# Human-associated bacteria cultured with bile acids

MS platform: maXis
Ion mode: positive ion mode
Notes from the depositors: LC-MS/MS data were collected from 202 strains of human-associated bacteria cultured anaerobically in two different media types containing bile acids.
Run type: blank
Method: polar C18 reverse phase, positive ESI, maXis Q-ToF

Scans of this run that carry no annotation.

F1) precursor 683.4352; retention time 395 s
mz,intensity
161.1227,8
211.0311,9
232.9300,9
343.1420,8
345.2389,11
464.1178,12
481.2106,9
484.8709,11
499.1523,12
500.1494,8
521.1447,16
594.1732,18
638.1506,7
641.0339,8
656.1634,8
661.4120,8
680.3365,10
683.4417,100

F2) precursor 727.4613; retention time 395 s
mz,intensity
118.9712,10
139.0715,11
184.8855,11
226.8708,9
226.9529,10
238.9506,11
252.8758,10
271.1816,9
337.2346,9
476.9641,10
541.3093,11
594.1494,10
615.9199,9
678.9932,9
683.1429,14
724.4312,9
724.5083,13
727.4547,100

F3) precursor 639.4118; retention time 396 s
mz,intensity
90.9763,6
155.0081,6
184.8890,8
200.9500,11
226.9552,12
246.1063,6
247.1333,7
264.9355,8
268.9763,7
341.2619,6
342.7989,6
377.9597,6
388.1091,6
521.2408,6
590.1834,7
618.1701,6
637.1053,7
639.4075,100

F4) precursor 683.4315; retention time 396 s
mz,intensity
90.9751,14
174.9474,8
184.8902,8
200.9512,10
274.8997,9
284.9255,10
311.1185,10
342.8810,9
380.3224,12
413.2281,8
425.1588,8
519.1487,10
521.1474,17
539.1526,20
606.1669,11
622.3680,9
656.1626,10
683.4340,100

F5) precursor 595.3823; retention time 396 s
mz,intensity
90.9761,7
184.8870,20
199.0612,6
200.9480,22
210.9087,9
235.8736,9
252.8790,17
253.8787,8
261.1527,11
284.1844,6
331.2234,7
399.2509,6
456.1633,7
460.9984,7
532.3104,8
592.3781,8
593.1764,8
595.3826,100

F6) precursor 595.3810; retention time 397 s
mz,intensity
84.0657,15
121.0281,10
128.9559,11
140.9592,8
166.0716,8
177.1060,8
200.9505,11
202.0777,10
252.8742,37
253.8797,9
270.8898,8
279.1579,9
320.8672,18
346.7889,9
365.9765,10
393.2306,10
578.3309,9
595.3843,100

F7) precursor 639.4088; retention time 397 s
mz,intensity
158.9639,13
182.8922,11
184.8879,18
195.0988,18
200.9510,14
226.9515,17
242.8490,11
242.9581,13
243.9444,9
295.1550,12
321.1517,10
344.8163,13
350.8051,12
419.1180,10
476.1334,10
557.1451,13
636.4363,9
639.4092,100

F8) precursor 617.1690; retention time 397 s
mz,intensity
331.9537,8
346.7901,6
393.9684,7
395.9650,11
413.9802,6
455.9897,12
475.9881,9
477.9858,31
497.2622,6
540.0034,46
555.1777,7
557.1617,100
558.0156,17
558.1669,19
559.1645,15
559.3432,6
614.1855,19
615.1945,11

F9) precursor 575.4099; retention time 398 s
mz,intensity
171.1112,9
175.0369,8
224.8812,17
226.9563,13
251.2003,16
282.1432,9
304.8519,7
346.7808,8
347.7886,14
370.2134,9
382.3019,9
391.3192,12
471.2075,14
527.2429,13
541.3367,19
572.2847,11
573.4102,11
575.4113,100

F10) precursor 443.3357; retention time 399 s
mz,intensity
104.9906,6
128.9531,7
157.9986,6
160.1282,8
184.8882,16
262.8661,7
305.0869,4
315.8174,8
343.2156,6
346.8434,7
352.8258,4
360.8289,5
377.2477,5
437.8144,4
441.1548,7
441.3184,9
443.3336,100

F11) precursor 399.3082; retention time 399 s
mz,intensity
97.1024,8
128.9532,6
141.1248,4
168.0171,8
227.1093,6
243.0876,4
280.9545,5
311.2865,5
337.1752,8
357.2388,5
395.4452,4
396.3600,7
397.2918,17
399.3088,100

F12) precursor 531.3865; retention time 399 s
mz,intensity
90.9761,8
91.9780,5
143.0658,4
185.8861,4
188.0298,5
200.9527,4
218.9196,3
224.8776,3
226.8735,3
283.2753,4
284.8504,4
333.8643,4
360.0904,4
395.2479,5
426.8989,5
463.2910,3
472.0935,5
531.3857,100

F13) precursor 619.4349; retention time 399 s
mz,intensity
287.9435,8
331.9530,11
351.9596,18
393.9696,24
395.9672,11
455.9873,23
475.9953,27
477.9876,30
540.0050,100
541.0070,13
557.1628,54
558.0149,35
558.1639,22
559.1704,8
602.0175,9
616.1774,72
617.1790,45
619.4380,32

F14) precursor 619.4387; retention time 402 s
mz,intensity
291.9352,9
331.9563,11
393.9709,19
413.9722,9
415.9706,8
455.9886,35
457.9836,14
475.9922,26
477.9915,36
494.0005,9
540.0047,100
541.0124,16
557.1661,52
558.0197,29
558.1677,33
616.1781,93
617.1810,60
619.4401,79

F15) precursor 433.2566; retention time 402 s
mz,intensity
90.9759,84
91.9795,8
111.0051,11
147.1158,9
156.9636,14
158.9641,100
159.0387,11
182.8988,7
184.8910,43
226.9533,19
232.1012,11
259.0962,16
297.2401,8
368.2652,7
411.9269,11
430.2882,9
430.3165,15
431.2702,9

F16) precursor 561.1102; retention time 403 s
mz,intensity
158.9647,100
216.9369,53
218.9247,52
226.9509,52
242.8537,47
287.8663,39
299.0456,55
305.0800,62
328.2334,42
346.7863,43
373.1312,58
420.3050,66
491.2629,52
507.2271,73
558.3887,40
559.3840,86
559.5116,44
561.1091,95

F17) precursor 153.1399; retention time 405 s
mz,intensity
96.0792,12
98.0818,8
125.1066,9
126.1094,4
136.0731,3
138.0431,3
153.1384,100

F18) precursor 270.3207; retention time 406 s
mz,intensity
85.0956,5
100.1110,6
129.0690,6
132.0674,6
184.2082,6
186.2210,27
209.1120,5
224.2312,3
226.2405,6
227.1299,7
231.1185,5
254.2435,4
270.3172,100

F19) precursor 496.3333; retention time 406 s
mz,intensity
83.0592,8
90.9771,50
140.0555,8
158.9624,34
161.1716,9
184.8909,35
185.8847,11
212.2348,9
226.8842,8
226.9513,100
249.1874,9
254.9802,8
258.2717,10
425.1185,11
437.2251,12
493.2890,8
494.2645,12
496.3307,86

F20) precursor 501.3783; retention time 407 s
mz,intensity
87.0421,6
90.9771,75
91.9801,6
132.1023,8
158.9651,100
159.9727,7
182.9001,8
184.8890,36
225.0077,6
226.9528,30
230.1987,7
252.8779,22
270.8858,7
294.8566,7
294.9393,6
498.2320,7
498.3761,7
501.3798,89

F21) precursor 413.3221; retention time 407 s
mz,intensity
80.9483,4
82.9430,5
90.9819,10
109.0649,5
153.0919,5
176.9639,5
184.9013,6
207.0975,5
271.9219,6
301.1340,6
313.2432,10
343.2208,5
366.2421,5
374.7936,8
397.2893,6
411.2079,9
411.3134,8
413.3245,100

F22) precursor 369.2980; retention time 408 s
mz,intensity
83.0867,13
128.9553,17
161.0578,12
165.0456,7
165.1305,11
167.0591,7
182.9584,9
184.8900,16
197.0604,18
209.0044,8
211.2001,9
267.0018,9
268.9892,12
285.0073,10
299.0569,6
349.2862,6
369.2962,100

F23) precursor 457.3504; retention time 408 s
mz,intensity
90.9733,4
131.0842,4
184.8876,20
184.9792,5
185.8879,3
187.9739,3
201.1170,4
212.2443,5
241.2370,4
315.0771,3
390.9519,5
399.2211,4
453.1003,2
455.1282,2
455.3488,4
457.3510,100

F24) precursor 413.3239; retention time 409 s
mz,intensity
90.9752,10
135.0801,6
210.0466,9
214.9321,6
244.8872,5
258.0912,7
262.2706,8
345.8091,10
347.1109,9
369.0814,6
389.8044,6
411.3018,6
413.3223,100

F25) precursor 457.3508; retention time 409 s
mz,intensity
152.0670,10
182.8984,9
184.8888,26
185.8881,6
249.1096,7
262.8632,4
311.1980,7
404.2242,3
437.4228,5
454.9064,12
455.2088,8
455.2607,4
455.3333,20
457.3510,100

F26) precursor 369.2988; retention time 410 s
mz,intensity
97.0624,7
106.0739,6
112.0797,7
162.9972,5
184.8867,16
185.8919,5
197.0126,3
200.9579,5
203.0952,9
266.9940,9
283.2686,5
299.0654,3
305.1346,5
306.8481,3
350.3499,3
369.2996,100

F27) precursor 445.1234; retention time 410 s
mz,intensity
112.0763,7
128.9556,18
184.8879,8
186.0859,6
198.9753,5
207.0312,3
225.0491,9
238.9492,5
262.8647,5
309.0280,5
319.0713,7
355.0705,5
357.0723,8
443.1729,9
443.2423,4
443.3348,100

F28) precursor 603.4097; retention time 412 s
mz,intensity
128.9545,14
195.0070,9
200.9528,27
249.1701,9
264.9312,8
274.9356,15
329.0329,10
330.0039,8
344.9618,9
348.7874,9
352.8336,9
354.8163,11
400.8816,10
436.2584,9
449.1542,9
468.9779,8
600.3929,9
603.4100,100

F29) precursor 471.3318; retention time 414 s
mz,intensity
90.9781,8
122.9462,9
123.0287,8
128.9518,12
129.9546,11
158.9630,7
184.2033,11
200.9519,63
202.1107,5
213.0861,6
213.2447,7
226.9525,8
240.2316,7
257.1750,8
268.9647,7
302.0613,8
469.3036,11
471.3294,100

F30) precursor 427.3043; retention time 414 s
mz,intensity
82.0721,10
90.9778,54
94.8819,10
113.0957,8
158.9638,73
165.1626,9
184.8901,17
193.0470,9
264.2715,9
266.0391,9
280.1968,7
339.1870,6
343.2255,7
375.3189,8
427.3008,100
